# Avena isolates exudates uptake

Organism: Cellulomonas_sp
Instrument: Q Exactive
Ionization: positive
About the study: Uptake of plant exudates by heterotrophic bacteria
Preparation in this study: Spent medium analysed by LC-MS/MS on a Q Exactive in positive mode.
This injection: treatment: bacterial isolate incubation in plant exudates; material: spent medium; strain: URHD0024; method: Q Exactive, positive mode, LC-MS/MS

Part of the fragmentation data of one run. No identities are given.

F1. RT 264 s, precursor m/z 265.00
masses = [223.9776,241.9882,256.0040]
heights = [0.370,1.000,0.311]

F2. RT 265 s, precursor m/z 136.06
masses = [107.0851,111.9474,119.0364,136.0621]
heights = [0.010,0.008,0.009,1.000]

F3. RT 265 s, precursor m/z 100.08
masses = [59.0615,60.0455,81.0457,100.0765]
heights = [1.000,0.053,0.132,0.380]

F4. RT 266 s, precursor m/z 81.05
masses = [54.0350]
heights = [1.000]

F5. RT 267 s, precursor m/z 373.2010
masses = [116.8914,173.0962,207.1032,227.1443,230.9994,257.1177,291.1748,309.1847,327.1952,337.1815,355.1915,356.1957,373.2014]
heights = [0.060,0.057,0.063,0.068,0.060,0.081,0.067,0.131,0.180,0.428,1.000,0.095,0.959]

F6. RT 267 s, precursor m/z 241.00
masses = [73.0294,74.8977,213.9932,223.9762,232.0042]
heights = [0.140,0.099,1.000,0.445,0.862]

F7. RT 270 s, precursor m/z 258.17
masses = [58.0662,104.9344,112.0513,123.1174,134.0555,139.0370,204.9685,254.2145,258.1709]
heights = [0.509,0.034,0.431,0.186,0.034,0.034,0.039,0.039,1.000]

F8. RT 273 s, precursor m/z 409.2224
masses = [75.0225,117.9879,127.9215,159.1168,176.1947,177.0920,185.1331,203.1442,278.1053,355.1906,373.2035,379.9674,391.2120,409.2240]
heights = [0.047,0.057,0.049,0.101,0.059,0.057,0.054,0.079,0.051,0.241,0.476,0.054,0.334,1.000]

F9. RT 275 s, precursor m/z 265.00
masses = [223.9776,241.9881,256.0037]
heights = [0.379,1.000,0.362]

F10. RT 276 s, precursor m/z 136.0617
masses = [135.0814,136.0222,136.0623,136.1131]
heights = [0.009,0.179,1.000,0.013]

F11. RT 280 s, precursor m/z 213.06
masses = [88.0766,88.8865,153.0278,196.0327,213.0602]
heights = [0.379,0.036,0.372,0.047,1.000]

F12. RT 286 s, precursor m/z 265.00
masses = [223.9774,241.9880,256.0040]
heights = [0.434,1.000,0.438]

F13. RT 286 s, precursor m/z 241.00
masses = [177.9515,210.9550,213.9933,223.9782,232.0034]
heights = [0.129,0.113,1.000,0.631,0.660]

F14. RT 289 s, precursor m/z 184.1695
masses = [102.0922,184.1704]
heights = [1.000,0.415]

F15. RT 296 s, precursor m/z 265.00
masses = [223.9778,241.9882,256.0042]
heights = [0.459,1.000,0.441]

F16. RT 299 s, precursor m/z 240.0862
masses = [59.9830,71.0139,73.0294,89.0608,119.0498,121.0294,136.0662,147.0447,165.0552,204.0660,213.9929,221.0680,222.0771,223.9773,240.0878]
heights = [0.020,0.029,0.112,0.050,0.032,0.056,0.025,0.091,0.220,0.045,0.045,0.033,0.486,0.038,1.000]

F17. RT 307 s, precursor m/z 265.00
masses = [223.9778,241.9883,256.0042]
heights = [0.437,1.000,0.306]

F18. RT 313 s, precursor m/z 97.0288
masses = [53.0034,69.0346,97.0293]
heights = [0.149,0.429,1.000]

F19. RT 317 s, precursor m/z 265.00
masses = [121.0289,223.9778,241.9883,256.0042]
heights = [0.048,0.425,1.000,0.328]

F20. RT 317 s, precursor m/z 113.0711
masses = [68.0505,69.0345,69.0710,71.0614,79.0553,95.0612,96.0691,113.0717]
heights = [0.145,0.028,0.041,0.535,0.042,0.211,0.332,1.000]

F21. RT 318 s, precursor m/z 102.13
masses = [58.0663,59.0615,60.0455,60.0648,74.0975,84.0817,102.1286]
heights = [0.171,1.000,0.051,0.054,0.067,0.463,0.499]

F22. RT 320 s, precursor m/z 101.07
masses = [59.0615,60.0455,84.0818,101.0718]
heights = [1.000,0.059,0.085,0.054]

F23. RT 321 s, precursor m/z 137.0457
masses = [67.0553,81.0705,91.0552,95.0501,95.0612,95.0863,96.0454,109.0658,109.1020,110.0359,110.0615,120.0455,121.0072,137.0464]
heights = [0.021,0.039,0.015,0.012,0.012,0.021,0.010,0.016,0.015,0.013,0.013,0.014,0.018,1.000]

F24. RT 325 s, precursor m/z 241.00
masses = [60.0454,79.0090,108.9806,213.9933,222.0372,222.0796,223.9781,232.0048]
heights = [0.081,0.060,0.062,1.000,0.062,0.074,0.372,0.637]

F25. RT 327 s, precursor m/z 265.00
masses = [223.9778,241.9884,256.0041]
heights = [0.399,1.000,0.302]

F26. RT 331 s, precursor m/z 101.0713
masses = [59.0615,60.0455,84.0817,101.0719]
heights = [1.000,0.061,0.048,0.062]

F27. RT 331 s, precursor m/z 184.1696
masses = [102.0922,128.1076,184.1703]
heights = [1.000,0.262,0.341]

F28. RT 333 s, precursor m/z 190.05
masses = [149.0240,162.0555,190.0506]
heights = [0.192,0.470,1.000]

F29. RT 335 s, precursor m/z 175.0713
masses = [58.0299,69.0345,84.0453,98.9849,100.0400,114.0556,127.0509,132.0660,157.0615,175.0743]
heights = [0.057,0.058,1.000,0.173,0.128,0.156,0.240,0.075,0.208,0.083]

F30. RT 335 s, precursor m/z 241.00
masses = [60.0454,73.0296,213.9931,223.0716,223.9772,232.0043]
heights = [0.088,0.045,1.000,0.076,0.403,0.489]

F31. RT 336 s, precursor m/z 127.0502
masses = [72.0454,84.0453,127.0509]
heights = [0.053,1.000,0.843]

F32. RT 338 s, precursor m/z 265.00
masses = [223.9775,241.9882,256.0041]
heights = [0.450,1.000,0.306]

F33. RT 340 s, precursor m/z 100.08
masses = [55.0553,56.0505,59.0615,60.0455,83.0865,100.0765]
heights = [0.051,0.054,0.865,0.042,0.106,1.000]

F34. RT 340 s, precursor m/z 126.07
masses = [84.0453,126.0667]
heights = [1.000,0.348]

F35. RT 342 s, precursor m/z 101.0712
masses = [59.0615,60.0455,101.0718]
heights = [1.000,0.061,0.050]

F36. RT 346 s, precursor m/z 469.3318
masses = [95.0865,133.1019,145.1020,147.1176,159.1172,175.1488,185.1342,187.1493,205.1589,213.1292,223.1696,231.1396,289.2179,307.2294,427.2835,433.3109,451.3232,469.3331]
heights = [0.051,0.050,0.053,0.077,0.027,0.046,0.057,0.098,0.161,0.026,0.101,0.108,0.026,0.025,0.029,0.070,0.224,1.000]

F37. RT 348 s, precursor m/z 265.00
masses = [223.9776,241.9882,256.0040]
heights = [0.396,1.000,0.309]

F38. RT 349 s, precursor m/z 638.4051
masses = [134.0606,152.0711,153.0745,205.1595,638.4067]
heights = [0.781,1.000,0.041,0.048,0.486]

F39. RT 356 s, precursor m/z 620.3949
masses = [134.0606,152.0712,153.0746,205.1593,620.3961]
heights = [0.871,1.000,0.044,0.050,0.521]

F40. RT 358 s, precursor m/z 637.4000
masses = [134.0605,151.0633,152.0711,637.3994]
heights = [0.690,0.105,1.000,0.159]

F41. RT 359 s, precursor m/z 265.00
masses = [223.9778,241.9884,256.0041]
heights = [0.406,1.000,0.277]

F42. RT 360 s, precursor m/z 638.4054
masses = [134.0607,152.0713,638.4079]
heights = [0.734,1.000,0.474]

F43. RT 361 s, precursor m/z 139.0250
masses = [69.0094,96.0201,139.0257]
heights = [1.000,0.195,0.359]

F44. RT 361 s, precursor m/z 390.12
masses = [71.0865,105.0343,136.0399,149.0239,167.0348,237.0769,240.0663,268.0826,269.0864,372.1100,390.1177]
heights = [0.048,0.827,0.456,0.222,0.080,0.077,0.146,1.000,0.068,0.051,0.138]

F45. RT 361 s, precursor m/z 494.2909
masses = [134.0606,152.0712,494.2920]
heights = [0.754,1.000,0.606]

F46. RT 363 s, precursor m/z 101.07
masses = [58.0662,59.0615,60.0455,74.0975,84.0817,101.0719]
heights = [0.089,1.000,0.045,0.225,0.047,0.056]

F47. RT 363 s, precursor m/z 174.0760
masses = [57.0346,61.0296,69.0345,84.0454,85.0293,91.0397,96.0452,98.9852,114.0555,115.0396,126.0553,146.0608,156.0658,174.0768]
heights = [0.083,0.080,0.041,1.000,0.202,0.086,0.055,0.068,0.094,0.122,0.053,0.044,0.090,0.756]

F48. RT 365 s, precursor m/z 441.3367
masses = [95.0864,119.0864,147.1175,157.1019,173.1333,175.1492,185.1336,187.1489,199.1490,201.1649,203.1440,205.1595,223.1696,253.1965,405.3172,423.3275,424.3327,441.3381]
heights = [0.056,0.052,0.068,0.048,0.081,0.093,0.107,0.120,0.191,0.052,0.212,0.182,0.135,0.049,0.094,0.611,0.079,1.000]

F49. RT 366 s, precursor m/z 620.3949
masses = [134.0606,152.0712,205.1597,620.3967]
heights = [0.863,1.000,0.050,0.469]

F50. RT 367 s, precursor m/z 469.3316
masses = [134.0606,145.1020,147.1171,152.0711,175.1489,185.1329,187.1486,203.1440,205.1594,213.1281,223.1698,227.1433,231.1388,423.3270,433.3124,451.3224,452.3235,469.3333]
heights = [0.050,0.038,0.036,0.060,0.044,0.033,0.089,0.044,0.157,0.066,0.181,0.056,0.132,0.050,0.063,0.184,0.039,1.000]

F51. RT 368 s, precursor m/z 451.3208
masses = [145.1016,147.1173,149.1329,159.1175,161.1329,171.1171,177.1639,185.1330,187.1487,203.1442,205.1594,213.1277,227.1442,231.1385,405.3174,423.3287,433.3119,451.3223]
heights = [0.043,0.095,0.046,0.045,0.036,0.036,0.036,0.042,0.067,0.038,0.237,0.064,0.049,0.101,0.041,0.039,0.198,1.000]

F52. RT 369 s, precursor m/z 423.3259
masses = [95.0863,109.1021,119.0864,133.1017,147.1174,149.1332,159.1180,173.1331,175.1487,185.1329,187.1488,199.1487,201.1643,203.1434,205.1595,405.3167,406.3199,423.3273]
heights = [0.031,0.022,0.027,0.021,0.042,0.021,0.023,0.037,0.032,0.037,0.039,0.063,0.028,0.055,0.075,0.142,0.025,1.000]

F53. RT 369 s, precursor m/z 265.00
masses = [223.9776,241.9882,256.0038]
heights = [0.427,1.000,0.302]

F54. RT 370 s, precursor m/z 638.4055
masses = [134.0605,152.0711,638.4073]
heights = [0.772,1.000,0.478]

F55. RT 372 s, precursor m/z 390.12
masses = [71.0865,105.0342,136.0398,149.0238,167.0348,237.0764,240.0662,268.0822,269.0852,372.1105,390.1178]
heights = [0.061,0.783,0.445,0.282,0.094,0.060,0.151,1.000,0.055,0.053,0.111]

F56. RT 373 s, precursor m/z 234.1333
masses = [72.0453,90.0558,99.0813,109.0655,116.0348,124.0763,134.0606,138.0918,172.0796,198.1131,216.1237,234.1344]
heights = [0.050,1.000,0.062,0.103,0.100,0.052,0.041,0.046,0.098,0.312,0.223,0.418]

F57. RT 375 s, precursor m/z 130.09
masses = [84.0817,130.0868]
heights = [1.000,0.592]

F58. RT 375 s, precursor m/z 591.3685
masses = [95.0863,105.0343,145.1017,175.1487,187.1488,199.1487,203.1439,205.1595,223.1698,227.1436,231.1390,315.2329,423.3276,433.3117,441.3376,451.3220,469.3330,591.3696]
heights = [0.118,0.228,0.134,0.108,0.187,0.140,0.154,0.305,0.277,0.339,0.127,0.142,0.201,0.125,0.123,0.296,0.520,1.000]

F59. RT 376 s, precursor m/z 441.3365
masses = [95.0863,119.0862,145.1014,147.1170,173.1332,175.1487,185.1330,187.1487,199.1489,201.1646,203.1437,205.1594,223.1698,253.1962,405.3168,423.3273,424.3300,441.3378]
heights = [0.055,0.066,0.047,0.049,0.083,0.100,0.101,0.122,0.206,0.054,0.253,0.169,0.141,0.053,0.101,0.626,0.089,1.000]

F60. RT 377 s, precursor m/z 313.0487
masses = [91.0550,180.0121,197.0147,210.0226,212.0383,213.0414,313.0498]
heights = [0.063,0.042,0.087,0.485,1.000,0.049,0.604]

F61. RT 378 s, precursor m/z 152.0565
masses = [58.0662,59.0741,112.0513,124.0763,134.0605,152.0574]
heights = [0.037,0.044,0.055,0.023,0.182,1.000]

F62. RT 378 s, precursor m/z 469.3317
masses = [145.1015,147.1173,173.1331,175.1487,185.1332,187.1487,203.1438,205.1593,213.1282,223.1699,227.1436,231.1387,423.3275,433.3119,441.3369,451.3226,452.3255,469.3330]
heights = [0.037,0.038,0.032,0.047,0.038,0.077,0.047,0.190,0.084,0.182,0.048,0.144,0.048,0.068,0.032,0.194,0.031,1.000]

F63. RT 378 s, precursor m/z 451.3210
masses = [145.1019,147.1173,149.1329,175.1493,185.1335,187.1490,199.1487,203.1432,205.1595,213.1281,227.1438,229.1595,231.1388,405.3169,415.3014,423.3294,433.3113,451.3225]
heights = [0.041,0.098,0.053,0.045,0.053,0.075,0.038,0.041,0.257,0.098,0.051,0.036,0.103,0.035,0.040,0.042,0.194,1.000]

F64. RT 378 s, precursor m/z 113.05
masses = [69.0457,94.0407,95.0248,96.0280,113.0480]
heights = [0.363,0.125,1.000,0.069,0.215]

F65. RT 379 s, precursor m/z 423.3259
masses = [95.0864,119.0862,121.1022,133.1019,147.1174,149.1331,159.1177,173.1328,175.1487,185.1328,187.1487,199.1490,201.1644,203.1438,205.1595,405.3169,406.3193,423.3274]
heights = [0.023,0.027,0.020,0.020,0.048,0.025,0.023,0.028,0.041,0.046,0.047,0.063,0.031,0.053,0.074,0.137,0.022,1.000]

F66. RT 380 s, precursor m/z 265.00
masses = [102.1285,223.9777,241.9883,256.0040]
heights = [0.042,0.391,1.000,0.292]

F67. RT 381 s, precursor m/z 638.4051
masses = [134.0605,152.0711,638.4072]
heights = [0.775,1.000,0.429]

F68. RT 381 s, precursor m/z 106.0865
masses = [58.0662,88.0765,89.0844,106.0870]
heights = [0.875,0.082,0.141,1.000]

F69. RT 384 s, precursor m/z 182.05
masses = [56.0506,136.0432,164.0710,182.0486]
heights = [1.000,0.645,0.072,0.522]

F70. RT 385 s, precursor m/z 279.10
masses = [57.0710,134.0605,149.0239,167.0344,235.1088,256.0042,279.0984]
heights = [0.009,0.036,0.217,0.026,0.103,0.033,1.000]

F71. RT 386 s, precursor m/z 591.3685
masses = [103.0400,105.0342,145.1016,175.1491,187.1488,199.1490,203.1436,205.1594,223.1698,227.1439,231.1389,315.2341,423.3270,433.3119,441.3379,451.3226,469.3329,591.3696]
heights = [0.141,0.268,0.139,0.136,0.281,0.154,0.170,0.405,0.352,0.333,0.178,0.134,0.226,0.154,0.146,0.357,0.574,1.000]

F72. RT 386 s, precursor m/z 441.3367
masses = [95.0864,119.0864,133.1022,145.1020,161.1336,173.1336,175.1494,185.1331,187.1485,199.1490,201.1644,203.1439,205.1596,223.1703,405.3155,423.3274,424.3282,441.3384]
heights = [0.064,0.056,0.046,0.047,0.045,0.088,0.079,0.067,0.112,0.152,0.060,0.227,0.162,0.148,0.070,0.579,0.085,1.000]

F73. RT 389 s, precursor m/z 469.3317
masses = [145.1017,147.1178,173.1335,175.1488,185.1330,187.1491,203.1432,205.1594,213.1282,223.1700,227.1442,231.1390,415.3002,423.3247,433.3124,451.3220,452.3278,469.3331]
heights = [0.037,0.054,0.035,0.056,0.036,0.089,0.036,0.186,0.079,0.152,0.048,0.135,0.032,0.053,0.066,0.177,0.034,1.000]

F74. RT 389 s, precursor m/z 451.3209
masses = [95.0865,103.0399,119.0863,145.1020,147.1175,175.1493,185.1326,187.1492,201.1650,203.1442,205.1595,213.1281,227.1443,231.1389,423.3273,433.3124,434.3145,451.3225]
heights = [0.038,0.117,0.050,0.037,0.055,0.055,0.060,0.053,0.036,0.049,0.198,0.143,0.054,0.086,0.058,0.163,0.041,1.000]
